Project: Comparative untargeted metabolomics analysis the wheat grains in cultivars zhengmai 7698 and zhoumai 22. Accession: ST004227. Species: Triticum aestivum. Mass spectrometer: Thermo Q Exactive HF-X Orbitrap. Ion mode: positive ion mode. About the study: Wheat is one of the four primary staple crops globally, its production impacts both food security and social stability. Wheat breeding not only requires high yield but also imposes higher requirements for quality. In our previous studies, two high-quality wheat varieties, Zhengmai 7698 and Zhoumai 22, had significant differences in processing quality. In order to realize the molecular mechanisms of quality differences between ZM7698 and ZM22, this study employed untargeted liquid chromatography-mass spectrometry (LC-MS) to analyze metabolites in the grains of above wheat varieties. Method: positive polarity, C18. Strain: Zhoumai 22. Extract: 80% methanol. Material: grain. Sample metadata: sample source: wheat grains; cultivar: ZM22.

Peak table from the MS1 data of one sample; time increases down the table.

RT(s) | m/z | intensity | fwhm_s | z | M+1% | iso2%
674 | 814.6311 | 2.2e7 | 20 | 1 | 52 | -
674 | 754.5372 | 2.1e7 | 9 | 1 | 46 | -
674 | 907.7000 | 7.5e6 | 17 | 1 | 55 | -
674 | 722.5121 | 7.4e6 | 8 | 1 | 58 | -
674 | 237.0794 | 4.6e6 | 20 | - | - | -
674 | 221.6241 | 4.4e6 | 16 | - | - | -
674 | 375.3256 | 1.3e7 | 5 | 1 | 31 | -
674 | 869.5355 | 1.3e7 | 8 | 1 | 55 | 15
674 | 335.2578 | 7.8e6 | 8 | - | - | -
674 | 177.0547 | 6.8e6 | 6 | - | - | -
674 | 441.2976 | 6.5e6 | 20 | 1 | 30 | -
674 | 823.5316 | 4.6e6 | 8 | 1 | 73 | -
674 | 965.7450 | 4.5e6 | 12 | - | - | -
674 | 457.2323 | 4.4e6 | 13 | - | - | -
674 | 779.5671 | 4.2e6 | 7 | - | - | -
674 | 842.6635 | 3.8e6 | 25 | 1 | 56 | -
675 | 760.3011 | 2.3e7 | 6 | 1 | 32 | -
675 | 339.2895 | 1.1e7 | 11 | - | - | -
675 | 602.5223 | 1.0e7 | 10 | - | - | -
675 | 409.2600 | 9.5e6 | 9 | 2 | 53 | -
675 | 932.7025 | 7.7e6 | 30 | - | - | -
675 | 215.1255 | 6.6e6 | 50 | - | - | -
675 | 684.6490 | 6.0e6 | 6 | 1 | 44 | -
675 | 926.7129 | 5.0e6 | 13 | - | - | -
675 | 308.2947 | 5.0e6 | 16 | - | - | -
675 | 836.6135 | 4.5e6 | 20 | 1 | 59 | -
675 | 329.2425 | 2.4e7 | 5 | 1 | 21 | -
675 | 397.2299 | 1.0e7 | 5 | 1 | 29 | -
675 | 465.2176 | 9.4e6 | 6 | - | - | -
675 | 355.2517 | 6.3e6 | 6 | - | - | -
675 | 403.3267 | 6.2e6 | 6 | - | - | -
675 | 387.2778 | 4.4e6 | 4 | - | - | -
676 | 647.4849 | 7.4e6 | 12 | - | - | -
677 | 634.5402 | 1.9e7 | 8 | 1 | 43 | 16
677 | 911.7297 | 1.4e7 | 14 | 1 | 54 | 19
677 | 801.4772 | 9.7e6 | 6 | 1 | 60 | -
677 | 925.7092 | 8.0e6 | 17 | - | - | -
677 | 639.4456 | 5.1e6 | 6 | - | - | -
677 | 602.4841 | 4.6e6 | 8 | - | - | -
677 | 706.6326 | 3.9e6 | 12 | - | - | -
677 | 917.7197 | 1.5e7 | 17 | 1 | 64 | -
677 | 1086.8039 | 5.2e6 | 5 | 1 | 63 | -
677 | 1256.0016 | 5.1e6 | 7 | 1 | 97 | -
677 | 923.6953 | 4.5e6 | 15 | 1 | 60 | -
677 | 601.4234 | 4.5e6 | 13 | - | - | -
677 | 812.5422 | 4.1e6 | 16 | - | - | -
678 | 655.4675 | 2.2e7 | 6 | 1 | 38 | 15
678 | 183.0629 | 7.0e6 | 52 | - | - | -
678 | 172.0944 | 1.0e7 | 58 | - | - | -
678 | 1204.0561 | 7.1e6 | 5 | 1 | 70 | 41
678 | 441.3335 | 5.2e6 | 6 | - | - | -
679 | 603.5261 | 4.7e6 | 20 | - | - | -
679 | 199.0579 | 3.9e6 | 95 | - | - | -
679 | 408.9189 | 3.9e6 | 14 | - | - | -
679 | 758.5036 | 8.4e6 | 5 | - | - | -
679 | 133.0025 | 6.8e6 | 53 | - | - | -
679 | 204.9571 | 6.3e6 | 12 | - | - | -
679 | 633.5080 | 5.7e6 | 6 | 1 | 52 | -
679 | 760.5112 | 5.6e6 | 12 | - | - | -
679 | 221.6202 | 4.3e6 | 9 | - | - | -
680 | 425.3412 | 5.6e6 | 5 | - | - | -
680 | 689.4746 | 5.3e6 | 3 | 1 | 35 | -
680 | 917.5290 | 3.9e6 | 10 | - | - | -
681 | 1431.0629 | 4.5e6 | 5 | 1 | 75 | 38
681 | 1397.0580 | 4.5e6 | 7 | 1 | 95 | 58
681 | 723.4826 | 3.9e6 | 11 | - | - | -
682 | 184.0735 | 2.3e7 | 18 | - | - | -
682 | 163.0131 | 1.5e7 | 53 | - | - | -
682 | 781.0521 | 2.2e7 | 9 | - | - | -
682 | 916.5248 | 8.7e6 | 9 | - | - | -
682 | 272.9444 | 7.8e6 | 12 | - | - | -
682 | 341.3050 | 4.7e6 | 18 | - | - | -
683 | 968.6340 | 1.5e7 | 15 | 1 | 37 | -
683 | 766.5791 | 1.5e7 | 8 | 1 | 45 | 11
683 | 1159.3317 | 9.5e6 | 8 | 2 | 140 | -
683 | 770.0561 | 8.5e6 | 8 | 1 | 29 | -
684 | 796.5237 | 2.2e7 | 12 | 1 | 52 | 19
684 | 826.5459 | 4.1e6 | 8 | 1 | 57 | -
685 | 141.0311 | 1.1e7 | 69 | - | - | -
685 | 151.0452 | 9.4e6 | 24 | 1 | 16 | -
686 | 817.5432 | 1.5e7 | 6 | 1 | 50 | 16
686 | 111.0208 | 6.0e6 | 68 | - | - | -
686 | 390.7730 | 1.8e7 | 13 | 2 | 56 | -
686 | 339.2894 | 1.1e7 | 11 | - | - | -
686 | 758.5035 | 7.6e6 | 3 | - | - | -
686 | 105.0400 | 7.1e6 | 31 | - | - | -
687 | 483.3061 | 5.8e6 | 8 | 1 | 46 | -
687 | 335.2431 | 5.0e6 | 15 | - | - | -
688 | 288.9220 | 1.8e7 | 14 | - | - | -
688 | 620.5304 | 1.0e7 | 25 | - | - | -
688 | 137.0659 | 5.7e6 | 25 | - | - | -
688 | 220.9347 | 1.6e7 | 9 | - | - | -
688 | 433.3075 | 1.0e7 | 5 | 1 | 33 | -
688 | 107.2884 | 4.8e6 | 9 | - | - | -
688 | 381.2678 | 4.7e6 | 5 | - | - | -
689 | 411.3255 | 7.6e6 | 5 | 1 | 33 | -
689 | 779.5471 | 7.3e6 | 22 | - | - | -
689 | 910.5090 | 5.9e6 | 8 | - | - | -
689 | 410.3178 | 4.2e6 | 5 | - | - | -
689 | 981.5922 | 3.8e6 | 8 | 1 | 66 | -
